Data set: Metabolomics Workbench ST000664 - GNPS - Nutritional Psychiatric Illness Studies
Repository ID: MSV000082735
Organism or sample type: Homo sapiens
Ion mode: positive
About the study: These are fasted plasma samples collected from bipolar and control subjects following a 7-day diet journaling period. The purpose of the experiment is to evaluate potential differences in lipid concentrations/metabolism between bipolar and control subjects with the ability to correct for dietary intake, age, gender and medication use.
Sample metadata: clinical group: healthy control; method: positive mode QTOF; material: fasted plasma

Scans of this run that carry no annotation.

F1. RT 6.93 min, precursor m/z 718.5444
mass/charge  I
184.073  40
577.518  100

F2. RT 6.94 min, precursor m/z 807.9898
mass/charge  I
184.074  46
185.077  5
625.517  4
749.510  5
786.599  81
787.603  100
788.605  37

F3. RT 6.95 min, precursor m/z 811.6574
mass/charge  I
86.098  4
125.000  8
184.073  100
185.076  40
524.369  3
525.374  4
808.995  18

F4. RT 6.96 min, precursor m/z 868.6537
mass/charge  I
184.073  11
810.598  100
868.648  18

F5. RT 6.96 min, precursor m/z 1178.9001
mass/charge  I
184.073  7
760.583  14
761.583  6
786.597  100
787.601  11
810.597  13
811.598  7

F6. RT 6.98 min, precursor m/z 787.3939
mass/charge  I
86.098  4
125.000  10
184.073  100
184.963  6
185.076  35
524.368  3
525.373  4
785.073  20

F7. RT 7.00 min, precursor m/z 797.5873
mass/charge  I
184.073  72
185.076  9
603.532  4
625.515  11
749.505  16
786.596  100
787.598  16
788.601  9
789.611  6
790.608  4

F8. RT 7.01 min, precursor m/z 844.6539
mass/charge  I
184.073  12
786.595  100
844.647  15

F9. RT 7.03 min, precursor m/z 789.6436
mass/charge  I
184.073  100
185.076  45
186.078  33
187.081  4
787.070  7

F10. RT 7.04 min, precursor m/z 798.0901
mass/charge  I
184.073  69
185.076  8
603.534  3
625.514  13
626.517  8
627.533  3
749.503  16
750.508  13
768.558  5
786.597  100
787.600  87
788.603  5
789.607  4
798.088  18

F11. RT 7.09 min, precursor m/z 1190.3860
mass/charge  I
184.073  7
259.170  15
749.507  5
774.598  13
786.599  100
787.604  19
808.580  88
809.580  12
810.598  6
897.578  5
949.516  5
1005.561  5
1061.635  5
1117.694  12
1173.756  14
1190.373  47

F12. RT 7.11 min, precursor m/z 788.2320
mass/charge  I
125.000  4
184.074  100
185.077  29
186.078  9
786.069  4

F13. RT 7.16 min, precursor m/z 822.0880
mass/charge  I
184.074  31
185.077  4
808.585  3
812.614  63
813.618  100
814.618  51

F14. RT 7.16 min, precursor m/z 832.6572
mass/charge  I
184.074  16
649.513  11
773.507  14
774.599  100
812.612  6

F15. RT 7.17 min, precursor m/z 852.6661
mass/charge  I
184.073  11
794.600  100

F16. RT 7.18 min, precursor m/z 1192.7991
mass/charge  I
259.170  23
786.600  3
787.602  1
812.617  3
813.618  1
841.521  2
843.535  1
897.582  3
899.600  2
951.522  1
989.577  1
1007.585  11
1045.635  2
1063.645  17
1101.695  1
1119.706  16
1175.767  8
1192.798  100

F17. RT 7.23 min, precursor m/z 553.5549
mass/charge  I
252.269  8
253.272  8
264.269  70
265.272  75
282.280  12
283.283  12
505.515  7
517.516  22
535.526  100

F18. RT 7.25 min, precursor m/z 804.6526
mass/charge  I
184.074  14
253.089  4
746.603  100
804.653  15

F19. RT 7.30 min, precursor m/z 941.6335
mass/charge  I
184.073  11
746.605  16
747.606  100
941.629  40

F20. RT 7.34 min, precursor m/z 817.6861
mass/charge  I
184.073  31
759.563  17
759.633  100

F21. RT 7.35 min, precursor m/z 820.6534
mass/charge  I
184.073  18
762.597  100

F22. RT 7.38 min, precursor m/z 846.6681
mass/charge  I
184.073  12
788.611  100

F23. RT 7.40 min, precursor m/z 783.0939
mass/charge  I
184.073  100
185.079  6
392.314  3
600.546  3
602.578  3
641.558  16
642.543  6
759.654  6
760.583  13
760.646  6
762.597  16
762.626  6
763.607  8

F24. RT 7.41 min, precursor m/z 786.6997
mass/charge  I
125.000  6
184.073  100
185.076  31
768.643  11
784.121  8

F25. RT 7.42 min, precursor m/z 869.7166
mass/charge  I
184.072  18
811.663  100
869.715  13

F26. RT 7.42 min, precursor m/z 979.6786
mass/charge  I
184.072  13
785.648  100
979.682  22

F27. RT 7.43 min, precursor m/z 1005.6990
mass/charge  I
184.073  12
811.594  7
811.664  100
1005.688  22

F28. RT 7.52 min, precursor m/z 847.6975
mass/charge  I
184.074  10
788.612  9
789.615  100

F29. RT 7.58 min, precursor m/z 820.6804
mass/charge  I
184.074  17
761.542  8
762.598  100

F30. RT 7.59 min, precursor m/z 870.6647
mass/charge  I
184.073  11
811.562  4
812.616  100

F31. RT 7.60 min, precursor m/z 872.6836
mass/charge  I
184.074  10
814.628  100
872.673  22

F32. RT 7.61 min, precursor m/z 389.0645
mass/charge  I
116.968  27
134.978  4
195.036  100
371.053  22
389.064  7

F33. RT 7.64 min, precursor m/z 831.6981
mass/charge  I
184.073  29
773.644  45
831.690  100

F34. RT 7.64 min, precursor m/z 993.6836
mass/charge  I
184.074  12
798.631  4
799.661  100
993.686  23

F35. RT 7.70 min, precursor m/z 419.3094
mass/charge  I
57.074  3
71.097  2
86.099  3
127.149  4
149.023  12
162.944  14
180.964  4
184.074  1
222.015  4
240.038  2
250.255  2
262.251  13
293.170  4
314.980  7
315.002  2
354.363  3
410.307  23
419.312  100

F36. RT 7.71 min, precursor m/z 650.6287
mass/charge  I
59.063  81
508.958  20
585.287  11
632.618  100

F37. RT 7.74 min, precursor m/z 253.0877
mass/charge  I
59.063  41
116.968  64
134.979  6
195.036  100
253.089  11

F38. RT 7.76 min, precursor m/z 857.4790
mass/charge  I
184.073  17
799.661  100
857.479  5

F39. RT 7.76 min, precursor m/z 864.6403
mass/charge  I
184.073  11
805.523  1
806.572  13
806.641  2
833.153  1
836.680  1
861.877  1
864.642  100

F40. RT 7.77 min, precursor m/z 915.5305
mass/charge  I
195.035  12
253.089  34
721.504  100
835.660  4
915.529  5

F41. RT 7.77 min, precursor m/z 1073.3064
mass/charge  I
266.995  3
355.077  12
356.079  5
371.097  10
371.117  3
372.088  5
372.110  4
429.087  3
430.091  6
445.120  8
446.114  8
503.096  3
578.144  4
787.660  4
836.672  4
1038.260  13
1038.294  3
1073.314  100

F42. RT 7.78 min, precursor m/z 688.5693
mass/charge  I
229.143  10
243.160  6
245.138  7
267.274  4
341.304  63
465.388  12
481.384  17
495.403  100
497.400  3
509.419  26
511.397  18
523.429  13
523.454  3
525.422  6
537.445  7
688.570  94

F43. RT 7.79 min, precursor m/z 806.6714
mass/charge  I
184.073  19
748.615  100

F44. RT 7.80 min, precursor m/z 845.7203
mass/charge  I
184.074  20
787.662  100
845.717  14

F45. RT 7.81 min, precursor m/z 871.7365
mass/charge  I
184.074  18
813.679  100
871.732  13

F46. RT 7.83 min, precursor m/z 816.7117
mass/charge  I
184.074  100
185.077  36
186.078  24
758.564  63
798.680  7

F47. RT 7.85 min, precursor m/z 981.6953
mass/charge  I
184.073  13
787.665  100
981.692  20

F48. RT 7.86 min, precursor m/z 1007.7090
mass/charge  I
184.074  12
813.681  100
1007.707  21

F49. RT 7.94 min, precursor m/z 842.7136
mass/charge  I
59.063  2
184.073  11
604.599  4
766.651  10
784.580  49
842.710  100

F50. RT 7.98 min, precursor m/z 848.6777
mass/charge  I
184.074  25
789.570  5
790.630  100

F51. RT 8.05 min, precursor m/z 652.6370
mass/charge  I
59.063  12
264.269  2
266.242  1
280.261  1
309.287  1
353.271  1
355.313  1
547.460  1
576.572  3
592.485  1
594.546  2
616.597  1
617.515  2
617.558  1
634.582  1
634.618  12
650.594  1
652.630  100

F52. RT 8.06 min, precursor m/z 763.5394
mass/charge  I
184.073  51
185.076  12
195.035  100
617.501  6

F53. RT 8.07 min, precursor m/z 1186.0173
mass/charge  I
591.493  41
617.509  100
1186.010  40

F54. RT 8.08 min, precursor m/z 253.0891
mass/charge  I
59.064  42
116.969  65
134.979  6
195.037  100
253.091  10

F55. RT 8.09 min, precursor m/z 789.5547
mass/charge  I
184.074  100
185.077  9
195.036  63
789.557  13

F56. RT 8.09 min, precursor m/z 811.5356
mass/charge  I
184.073  55
217.018  34
262.253  10
263.258  7
613.604  9
617.510  94
628.595  8
630.618  7
631.617  42
649.630  4
752.590  18
793.671  100
811.537  40

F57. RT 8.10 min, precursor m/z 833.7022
mass/charge  I
184.073  19
650.580  1
774.568  1
775.634  5
833.704  100

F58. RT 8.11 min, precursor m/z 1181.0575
mass/charge  I
313.275  21
339.290  20
551.503  73
569.511  6
577.518  82
586.536  23
595.528  11
612.555  100
876.686  7
883.643  3
1163.824  11
1181.068  19

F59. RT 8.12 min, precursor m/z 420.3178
mass/charge  I
86.098  1
118.922  2
136.932  2
162.946  11
184.073  3
222.020  6
240.026  2
250.238  1
264.271  12
281.019  2
288.079  1
288.197  6
313.006  3
325.046  6
403.359  3
410.324  4
411.313  27
420.320  100

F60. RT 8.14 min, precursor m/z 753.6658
mass/charge  I
59.063  8
321.209  5
339.278  1
361.278  1
362.269  2
377.220  1
573.460  1
612.535  1
633.474  9
669.506  2
693.496  18
694.509  3
695.556  1
695.576  3
723.583  2
724.089  2
751.220  1
753.655  100
